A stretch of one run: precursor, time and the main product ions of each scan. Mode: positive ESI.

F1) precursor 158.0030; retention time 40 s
WEAK [≤ 5 %]: 158.0028	111.9685. MEDIUM [5–20 %]: 78.9970. STRONG [20–50 %]: 106.9922	97.0078. VERY STRONG [> 50 %]: 125.0025.

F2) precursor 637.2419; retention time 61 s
WEAK [≤ 5 %]: 56.9907. MEDIUM [5–20 %]: 90.0663	163.9427	271.8268	589.1696	407.1194. VERY STRONG [> 50 %]: 133.0719	61.0398.

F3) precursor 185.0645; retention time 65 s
WEAK [≤ 5 %]: 179.9796	121.1013. MEDIUM [5–20 %]: 143.9967	139.9876	133.9746	102.9704	185.0663	155.0543	125.9863	143.9587. STRONG [20–50 %]: 84.9598	116.9720	161.9694	114.9564	132.9667	112.0483	115.9642. VERY STRONG [> 50 %]: 117.9798.

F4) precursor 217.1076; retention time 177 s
WEAK [≤ 5 %]: 127.0755	181.0857	153.0913	85.0650. MEDIUM [5–20 %]: 89.0599	129.0547	97.0652	111.0807	101.0601	139.0753	83.0492	55.0545	125.0600. STRONG [20–50 %]: 199.0963. VERY STRONG [> 50 %]: 217.1072	173.0808	155.0703	111.0443.

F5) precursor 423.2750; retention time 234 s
WEAK [≤ 5 %]: 146.0937	243.1515	131.0703	73.0649	265.1642	164.1042. MEDIUM [5–20 %]: 102.0679	80.0545	221.1384	199.1250	73.0284	87.0442	155.0989	124.0807	406.2478. STRONG [20–50 %]: 177.1120. VERY STRONG [> 50 %]: 89.0598	133.0858.

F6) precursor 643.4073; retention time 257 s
WEAK [≤ 5 %]: 175.0963	146.0938	265.1646	113.0600	353.2164	283.1754	164.1050. MEDIUM [5–20 %]: 221.1384	102.0678	199.1250	155.0989	124.0807	131.0703	117.0911	243.1513. STRONG [20–50 %]: 177.1119. VERY STRONG [> 50 %]: 89.0598	133.0858.

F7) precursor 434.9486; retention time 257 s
WEAK [≤ 5 %]: 265.1651	117.0914	168.1065	134.0890	283.1762	175.0964	111.0729. MEDIUM [5–20 %]: 155.0988	199.1250	124.0806	146.0937	243.1517	164.1042	131.0702. STRONG [20–50 %]: 102.0678	221.1384. VERY STRONG [> 50 %]: 133.0858	177.1119.

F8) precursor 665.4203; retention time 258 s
WEAK [≤ 5 %]: 146.0937	265.1644	113.0598	219.1223	283.1750	353.2163	164.1040. MEDIUM [5–20 %]: 221.1383	102.0678	199.1248	124.0806	131.0703	155.0989	243.1515	117.0911	175.0964. STRONG [20–50 %]: 177.1119. VERY STRONG [> 50 %]: 133.0858.

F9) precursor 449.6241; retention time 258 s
WEAK [≤ 5 %]: 265.1649	164.1042	283.1751	134.0891	117.0913	175.0961	309.1913	168.1065. MEDIUM [5–20 %]: 124.0807	155.0989	199.1248	146.0936	131.0700	243.1515. STRONG [20–50 %]: 177.1119	102.0678	221.1384. VERY STRONG [> 50 %]: 133.0858.

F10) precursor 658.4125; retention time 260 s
WEAK [≤ 5 %]: 117.0906	283.1749	102.0682	124.0805	155.0990	121.0860	134.0893	207.1217	147.1019	95.0491. MEDIUM [5–20 %]: 175.0963	103.0755	221.1384	219.1223	113.0597. STRONG [20–50 %]: 177.1121	131.0702. VERY STRONG [> 50 %]: 133.0859.

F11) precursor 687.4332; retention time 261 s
WEAK [≤ 5 %]: 175.0963	146.0934	113.0600	164.1043	265.1641	283.1748	353.2175	219.1227. MEDIUM [5–20 %]: 221.1385	199.1250	102.0679	155.0992	131.0702	117.0912	124.0808	243.1516. STRONG [20–50 %]: 177.1120. VERY STRONG [> 50 %]: 133.0859.

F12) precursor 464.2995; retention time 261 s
WEAK [≤ 5 %]: 175.0967	117.0910	283.1752	168.1068	134.0892	97.0649. MEDIUM [5–20 %]: 155.0988	199.1249	124.0806	146.0935	243.1514	131.0702	265.1648	164.1043. STRONG [20–50 %]: 102.0678	221.1384. VERY STRONG [> 50 %]: 133.0858	177.1120.

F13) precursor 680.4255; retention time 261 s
WEAK [≤ 5 %]: 117.0909	219.1233	157.0861	353.2174	283.1727	121.0858	124.0803	598.8965	102.0675	147.1015	672.2701. MEDIUM [5–20 %]: 175.0964	103.0756	221.1384	113.0600. STRONG [20–50 %]: 177.1120	131.0703. VERY STRONG [> 50 %]: 133.0859.

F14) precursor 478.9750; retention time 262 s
WEAK [≤ 5 %]: 265.1650	117.0911	175.0964	164.1042	168.1064	283.1751	309.1911	134.0892. MEDIUM [5–20 %]: 199.1250	124.0807	155.0989	243.1515	146.0937	131.0702. STRONG [20–50 %]: 177.1120	102.0678	221.1385. VERY STRONG [> 50 %]: 133.0858.

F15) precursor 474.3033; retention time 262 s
WEAK [≤ 5 %]: 243.1512	371.2273	265.1647	283.1759	117.0912	134.0892. MEDIUM [5–20 %]: 131.0703	130.1590	221.1386	103.0757	175.0964	102.0678	199.1250	155.0987	124.0806	113.0599. STRONG [20–50 %]: 177.1120. VERY STRONG [> 50 %]: 133.0859.

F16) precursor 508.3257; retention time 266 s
WEAK [≤ 5 %]: 283.1753	164.1041	113.0600	134.0889	115.0754	239.1501. MEDIUM [5–20 %]: 199.1250	155.0990	124.0807	131.0703	243.1517	146.0941	265.1639	117.0912	175.0967. STRONG [20–50 %]: 177.1120	221.1385. VERY STRONG [> 50 %]: 133.0859.

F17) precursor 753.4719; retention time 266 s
WEAK [≤ 5 %]: 155.0987	265.1647	219.1232	147.0652	283.1756	168.1069	134.0894	515.0048	307.1747. MEDIUM [5–20 %]: 221.1387	131.0703	117.0915	199.1251	124.0808	113.0597	175.0964. STRONG [20–50 %]: 177.1118. VERY STRONG [> 50 %]: 133.0858.

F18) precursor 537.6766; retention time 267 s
WEAK [≤ 5 %]: 117.0912	353.2168	175.0964	168.1070	239.1495	327.2006. MEDIUM [5–20 %]: 124.0807	155.0990	243.1518	265.1649	146.0938	131.0702	283.1751	164.1042. STRONG [20–50 %]: 221.1384	199.1250. VERY STRONG [> 50 %]: 133.0858	177.1119.

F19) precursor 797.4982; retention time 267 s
WEAK [≤ 5 %]: 243.1521	146.0934	283.1741	265.1648	353.2173	562.8765	707.4496	164.1040. MEDIUM [5–20 %]: 155.0990	199.1248	175.0961	117.0907	131.0699	124.0803	113.0594. STRONG [20–50 %]: 221.1382. VERY STRONG [> 50 %]: 133.0858	177.1120.

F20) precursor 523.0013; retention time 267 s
WEAK [≤ 5 %]: 117.0906	168.1062	113.0595	353.2179	134.0893. MEDIUM [5–20 %]: 199.1249	155.0987	124.0806	131.0697	243.1513	265.1646	146.0933	175.0959	164.1044	283.1753. STRONG [20–50 %]: 221.1385. VERY STRONG [> 50 %]: 133.0858	177.1118.

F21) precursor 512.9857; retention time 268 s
WEAK [≤ 5 %]: 243.1522	219.1234	117.0911	327.2006	123.0809	147.0650. MEDIUM [5–20 %]: 221.1385	131.0706	175.0968	124.0808	130.1590	199.1254	155.0992	113.0600	146.0941	283.1760. STRONG [20–50 %]: 177.1120. VERY STRONG [> 50 %]: 133.0859.

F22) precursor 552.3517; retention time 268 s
WEAK [≤ 5 %]: 175.0961	117.0912	353.2171	164.1042	168.1063	309.1905	327.2007. MEDIUM [5–20 %]: 199.1250	155.0990	124.0807	243.1516	265.1651	146.0936	131.0702	283.1755. STRONG [20–50 %]: 221.1385. VERY STRONG [> 50 %]: 133.0858	177.1120.

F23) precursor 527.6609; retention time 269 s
WEAK [≤ 5 %]: 134.0886	168.1072. MEDIUM [5–20 %]: 221.1385	199.1243	175.0962	155.0990	124.0800	146.0936	130.1585	113.0594	243.1517	219.1230	309.1931	265.1644	117.0906. STRONG [20–50 %]: 131.0697. VERY STRONG [> 50 %]: 133.0859	177.1122.

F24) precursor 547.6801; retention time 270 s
WEAK [≤ 5 %]: 117.0905	134.0886	353.2181	168.1063	327.2024. MEDIUM [5–20 %]: 155.0985	199.1245	175.0960	124.0805	243.1513	130.1592	113.0594	146.0934	265.1652. STRONG [20–50 %]: 177.1119	221.1380	131.0703. VERY STRONG [> 50 %]: 133.0858.

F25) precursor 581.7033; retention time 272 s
WEAK [≤ 5 %]: 168.1065	283.1753	219.1229	353.2183	239.1484	309.1914	164.1040. MEDIUM [5–20 %]: 243.1512	124.0807	155.0990	265.1648	131.0704	175.0963	146.0937. STRONG [20–50 %]: 221.1383	199.1248. VERY STRONG [> 50 %]: 133.0858	177.1120.

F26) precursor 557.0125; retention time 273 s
WEAK [≤ 5 %]: 124.0805	417.2415	134.0886	271.1275	139.0748	135.0191. MEDIUM [5–20 %]: 199.1248	221.1383	131.0697	130.1584	175.0962	155.0985	146.0933	265.1648	117.0906	243.1501. VERY STRONG [> 50 %]: 133.0858	177.1120.

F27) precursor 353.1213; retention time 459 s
WEAK [≤ 5 %]: 55.0545	109.1015	123.0806	72.0806	128.1434	95.0859	123.1167	121.1011	99.0807	107.0855. MEDIUM [5–20 %]: 88.0217	59.9904	148.0249	89.0420. STRONG [20–50 %]: 57.0701	204.0875. VERY STRONG [> 50 %]: 116.0530	172.1154.

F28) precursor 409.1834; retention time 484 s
WEAK [≤ 5 %]: 55.0545	89.0421	128.1436	72.0807	130.0686	123.0806. MEDIUM [5–20 %]: 59.9904. STRONG [20–50 %]: 57.0701	204.0874. VERY STRONG [> 50 %]: 172.1153	116.0530.

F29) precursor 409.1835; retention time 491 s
WEAK [≤ 5 %]: 55.0545	89.0421	128.1434	130.0684	72.0808	74.0965	86.0965. MEDIUM [5–20 %]: 59.9904. STRONG [20–50 %]: 57.0701	204.0876. VERY STRONG [> 50 %]: 172.1153	116.0530.

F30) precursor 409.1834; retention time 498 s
WEAK [≤ 5 %]: 89.0421	55.0545	128.1433	130.0684	86.0965. MEDIUM [5–20 %]: 59.9904. STRONG [20–50 %]: 57.0701	204.0875. VERY STRONG [> 50 %]: 172.1153	116.0530.

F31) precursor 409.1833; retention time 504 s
WEAK [≤ 5 %]: 89.0421	55.0545	128.1433	130.0687	72.0807	86.0965. MEDIUM [5–20 %]: 59.9904. STRONG [20–50 %]: 57.0701	204.0874. VERY STRONG [> 50 %]: 172.1153	116.0530.

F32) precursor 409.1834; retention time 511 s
WEAK [≤ 5 %]: 89.0421	55.0545	128.1433	130.0684	86.0965	72.0807. MEDIUM [5–20 %]: 59.9904. STRONG [20–50 %]: 57.0701	204.0874. VERY STRONG [> 50 %]: 172.1153	116.0530.

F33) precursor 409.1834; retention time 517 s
WEAK [≤ 5 %]: 89.0421	55.0545	128.1433	130.0683	72.0807	86.0965. MEDIUM [5–20 %]: 59.9904. STRONG [20–50 %]: 57.0701	204.0874. VERY STRONG [> 50 %]: 172.1152	116.0529.

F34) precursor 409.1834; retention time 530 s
WEAK [≤ 5 %]: 55.0545	89.0420	128.1432	130.0684	72.0808. MEDIUM [5–20 %]: 59.9904. STRONG [20–50 %]: 57.0701	204.0874. VERY STRONG [> 50 %]: 172.1152	116.0530.

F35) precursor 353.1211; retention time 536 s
WEAK [≤ 5 %]: 55.0545	72.0807	128.1433	86.0965	130.0686	100.0760. MEDIUM [5–20 %]: 88.0217	59.9904	148.0249	89.0421. STRONG [20–50 %]: 57.0701	204.0875. VERY STRONG [> 50 %]: 116.0530	172.1153.

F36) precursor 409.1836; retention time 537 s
WEAK [≤ 5 %]: 89.0421	55.0545	128.1434	130.0685	72.0808. MEDIUM [5–20 %]: 59.9904. STRONG [20–50 %]: 57.0701	204.0875. VERY STRONG [> 50 %]: 172.1153	116.0530.

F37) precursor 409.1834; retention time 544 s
WEAK [≤ 5 %]: 89.0421	55.0545	128.1433	130.0686	72.0807. MEDIUM [5–20 %]: 59.9904. STRONG [20–50 %]: 57.0701	204.0874. VERY STRONG [> 50 %]: 172.1152	116.0530.

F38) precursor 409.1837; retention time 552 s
WEAK [≤ 5 %]: 55.0545	89.0421	128.1434	130.0684	72.0808. MEDIUM [5–20 %]: 59.9904. STRONG [20–50 %]: 57.0701	204.0874. VERY STRONG [> 50 %]: 172.1153	116.0530.

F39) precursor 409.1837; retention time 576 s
WEAK [≤ 5 %]: 55.0545	392.3062	89.0421	128.1435	72.0807	130.0683	74.0964	86.0966. MEDIUM [5–20 %]: 59.9904. STRONG [20–50 %]: 57.0701	204.0875. VERY STRONG [> 50 %]: 172.1153	116.0530.

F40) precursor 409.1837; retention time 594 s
WEAK [≤ 5 %]: 89.0421	55.0545	392.3069	128.1432	72.0807	149.0237	86.0965	130.0685	150.0266. MEDIUM [5–20 %]: 59.9904. STRONG [20–50 %]: 57.0701	204.0874. VERY STRONG [> 50 %]: 172.1152	116.0530.

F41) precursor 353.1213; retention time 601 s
WEAK [≤ 5 %]: 55.0545	72.0808	128.1434	130.0687	86.0965. MEDIUM [5–20 %]: 88.0217	59.9904	148.0250	89.0422. STRONG [20–50 %]: 57.0701	204.0876. VERY STRONG [> 50 %]: 116.0530	172.1154.

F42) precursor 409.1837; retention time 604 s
WEAK [≤ 5 %]: 55.0545	89.0421	128.1434	72.0807	130.0686	392.3071	86.0966	74.0964. MEDIUM [5–20 %]: 59.9904. STRONG [20–50 %]: 57.0701	204.0875. VERY STRONG [> 50 %]: 172.1153	116.0530.

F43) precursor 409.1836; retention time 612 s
WEAK [≤ 5 %]: 89.0421	55.0545	128.1432	72.0808	130.0688	74.0963	392.3049. MEDIUM [5–20 %]: 59.9904. STRONG [20–50 %]: 57.0701	204.0875. VERY STRONG [> 50 %]: 172.1153	116.0530.

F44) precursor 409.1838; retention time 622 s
WEAK [≤ 5 %]: 55.0545	89.0421	128.1434	72.0808	130.0689. MEDIUM [5–20 %]: 59.9904. STRONG [20–50 %]: 57.0701	204.0875. VERY STRONG [> 50 %]: 172.1153	116.0530.

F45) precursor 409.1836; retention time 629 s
WEAK [≤ 5 %]: 89.0421	55.0545	128.1435	130.0685	72.0808	86.0966. MEDIUM [5–20 %]: 59.9904. STRONG [20–50 %]: 57.0701	204.0875. VERY STRONG [> 50 %]: 172.1153	116.0530.

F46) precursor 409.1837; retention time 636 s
WEAK [≤ 5 %]: 89.0420	55.0545	128.1433	72.0807. MEDIUM [5–20 %]: 59.9904. STRONG [20–50 %]: 57.0701	204.0874. VERY STRONG [> 50 %]: 172.1152	116.0530.

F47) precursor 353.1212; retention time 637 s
WEAK [≤ 5 %]: 55.0545	72.0808	128.1434	130.0684	86.0965. MEDIUM [5–20 %]: 88.0217	59.9904	148.0249	89.0421. STRONG [20–50 %]: 57.0701	204.0874. VERY STRONG [> 50 %]: 116.0530	172.1153.

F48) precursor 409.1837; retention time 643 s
WEAK [≤ 5 %]: 55.0545	89.0421	128.1433	130.0680	72.0807	74.0964. MEDIUM [5–20 %]: 59.9904. STRONG [20–50 %]: 57.0701	204.0874. VERY STRONG [> 50 %]: 172.1153	116.0530.

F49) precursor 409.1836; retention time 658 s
WEAK [≤ 5 %]: 55.0544	89.0421	128.1433	130.0685	72.0807	74.0965. MEDIUM [5–20 %]: 59.9904. STRONG [20–50 %]: 57.0701	204.0874. VERY STRONG [> 50 %]: 172.1152	116.0529.

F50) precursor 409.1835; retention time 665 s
WEAK [≤ 5 %]: 89.0421	55.0545	128.1431	72.0808	74.0965	86.0966	130.0684. MEDIUM [5–20 %]: 59.9904. STRONG [20–50 %]: 57.0701	204.0875. VERY STRONG [> 50 %]: 172.1153	116.0530.

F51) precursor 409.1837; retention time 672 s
WEAK [≤ 5 %]: 55.0545	89.0421	128.1435	130.0687	72.0807	86.0965. MEDIUM [5–20 %]: 59.9904. STRONG [20–50 %]: 57.0701	204.0876. VERY STRONG [> 50 %]: 172.1153	116.0530.

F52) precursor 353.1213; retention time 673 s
WEAK [≤ 5 %]: 55.0545	128.1434	72.0807	130.0685	86.0965	118.0686. MEDIUM [5–20 %]: 88.0217	59.9904	148.0249	89.0421. STRONG [20–50 %]: 57.0701	204.0874. VERY STRONG [> 50 %]: 116.0530	172.1152.

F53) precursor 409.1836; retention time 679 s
WEAK [≤ 5 %]: 55.0545	89.0420	128.1433	130.0685	72.0807	89.0599. MEDIUM [5–20 %]: 59.9904. STRONG [20–50 %]: 57.0701	204.0874. VERY STRONG [> 50 %]: 172.1153	116.0530.

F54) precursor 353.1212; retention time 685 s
WEAK [≤ 5 %]: 89.0421	55.0545	72.0807	128.1432	130.0684	86.0966. MEDIUM [5–20 %]: 88.0217	59.9904	148.0250. STRONG [20–50 %]: 57.0701	204.0875. VERY STRONG [> 50 %]: 116.0530	172.1153.

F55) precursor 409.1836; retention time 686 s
WEAK [≤ 5 %]: 89.0421	55.0545	128.1433	72.0808	130.0683	89.0597. MEDIUM [5–20 %]: 59.9904. STRONG [20–50 %]: 57.0701	204.0875. VERY STRONG [> 50 %]: 172.1153	116.0530.

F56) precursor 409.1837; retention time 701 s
WEAK [≤ 5 %]: 89.0421	55.0545	128.1434	130.0685. MEDIUM [5–20 %]: 59.9904. STRONG [20–50 %]: 57.0701	204.0875. VERY STRONG [> 50 %]: 172.1153	116.0530.

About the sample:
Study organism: Cyanobacteria
Mass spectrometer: Q Exactive
Study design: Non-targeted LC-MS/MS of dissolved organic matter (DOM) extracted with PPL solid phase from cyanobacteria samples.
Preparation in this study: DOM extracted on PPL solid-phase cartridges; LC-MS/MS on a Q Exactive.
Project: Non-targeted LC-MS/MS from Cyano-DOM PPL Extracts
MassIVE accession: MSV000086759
